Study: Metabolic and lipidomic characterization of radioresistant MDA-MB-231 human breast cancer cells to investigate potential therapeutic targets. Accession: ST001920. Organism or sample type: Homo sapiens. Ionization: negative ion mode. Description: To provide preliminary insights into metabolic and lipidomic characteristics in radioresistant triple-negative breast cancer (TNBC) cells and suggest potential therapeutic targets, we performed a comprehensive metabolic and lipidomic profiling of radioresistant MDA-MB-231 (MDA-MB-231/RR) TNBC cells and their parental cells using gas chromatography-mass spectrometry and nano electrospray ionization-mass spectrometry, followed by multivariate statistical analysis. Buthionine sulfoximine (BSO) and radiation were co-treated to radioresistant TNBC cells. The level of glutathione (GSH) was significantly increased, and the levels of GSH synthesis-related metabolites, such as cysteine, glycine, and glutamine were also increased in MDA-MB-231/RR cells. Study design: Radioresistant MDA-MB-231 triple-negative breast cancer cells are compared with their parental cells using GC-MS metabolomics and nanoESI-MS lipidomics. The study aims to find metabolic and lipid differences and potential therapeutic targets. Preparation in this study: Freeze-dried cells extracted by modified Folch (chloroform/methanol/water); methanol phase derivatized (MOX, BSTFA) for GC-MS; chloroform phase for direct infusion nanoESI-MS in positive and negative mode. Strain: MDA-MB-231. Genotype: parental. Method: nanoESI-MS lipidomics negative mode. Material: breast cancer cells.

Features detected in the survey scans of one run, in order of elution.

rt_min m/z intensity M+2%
0.97 762.7 2.2e3 -
0.97 813.5 2.0e3 -
0.97 559.6 4.2e3 -
0.97 540.2 3.1e3 -
0.97 577.1 2.5e3 -
0.97 719.6 2.5e3 -
0.97 616.9 2.5e3 -
0.97 750.7 2.4e3 -
0.98 568.2 5.2e3 -
0.98 861.6 3.7e3 -
0.98 614.2 3.1e3 -
0.98 1012.6 2.1e3 -
0.98 819.4 1.9e3 -
0.98 888.8 3.2e3 -
0.98 577.3 2.8e3 -
0.98 759.0 2.6e3 -
0.98 578.7 2.6e3 -
0.98 534.0 2.5e3 -
0.98 831.8 2.3e3 -
0.98 551.5 2.3e3 -
0.98 812.6 2.2e3 -
0.98 764.6 2.1e3 -
0.98 600.6 2.0e3 -
0.98 637.6 1.9e3 -
0.98 565.7 4.8e3 -
0.98 608.6 4.6e3 -
0.98 616.4 3.5e3 -
0.98 805.6 3.3e3 -
0.98 790.1 2.6e3 -
0.98 774.5 2.4e3 -
0.98 764.5 2.0e3 -
0.98 804.6 1.9e3 -
0.98 835.6 4.7e3 -
0.98 583.7 4.1e3 -
0.98 834.5 2.9e3 -
0.98 619.2 2.1e3 -
0.99 588.1 5.1e3 -
0.99 785.1 4.4e3 -
0.99 580.2 3.3e3 -
0.99 588.7 2.9e3 -
0.99 618.1 2.8e3 -
0.99 597.4 2.7e3 -
0.99 512.2 2.3e3 -
0.99 776.6 2.2e3 -
0.99 611.8 3.5e3 -
0.99 591.3 2.9e3 -
0.99 615.7 2.9e3 -
0.99 1067.9 2.2e3 -
0.99 837.6 2.2e3 -
0.99 821.8 2.0e3 -
0.99 784.3 3.5e3 -
0.99 864.6 3.2e3 -
0.99 633.0 3.1e3 -
0.99 833.7 3.1e3 -
0.99 600.2 3.0e3 -
0.99 613.0 4.4e3 -
0.99 590.0 4.0e3 -
0.99 580.2 3.5e3 -
0.99 818.5 3.3e3 -
0.99 579.3 3.3e3 -
0.99 550.9 2.8e3 -
0.99 640.1 2.6e3 -
0.99 623.8 1.9e3 -
0.99 761.3 4.7e3 -
0.99 534.3 4.0e3 -
0.99 596.6 4.0e3 -
0.99 836.6 3.8e3 -
0.99 551.2 3.5e3 -
0.99 888.6 3.1e3 -
0.99 593.1 2.8e3 -
0.99 593.2 2.7e3 -
0.99 576.9 2.5e3 -
0.99 637.3 2.2e3 -
0.99 627.3 2.1e3 -
1.00 552.1 3.1e3 -
1.00 567.7 2.7e3 -
1.00 834.2 2.3e3 -
1.00 648.3 2.2e3 -
1.00 863.1 2.2e3 -
1.00 540.4 2.1e3 -
1.00 637.1 2.1e3 -
1.00 612.6 5.2e3 -
1.00 578.2 4.9e3 -
1.00 568.4 3.7e3 -
1.00 577.5 2.6e3 -
1.00 549.3 2.3e3 -
1.00 1014.5 2.0e3 -
1.00 641.0 2.0e3 -
1.00 631.8 1.9e3 -
1.00 582.3 4.0e3 -
1.00 549.6 2.0e3 -
1.00 830.6 1.9e3 -
1.00 484.3 2.3e3 -
1.00 792.5 2.3e3 -
1.00 597.9 2.1e3 -
1.00 844.3 2.1e3 -
1.00 747.6 5.0e3 -
1.00 583.6 4.6e3 -
1.00 591.0 4.3e3 -
1.00 597.5 3.0e3 -
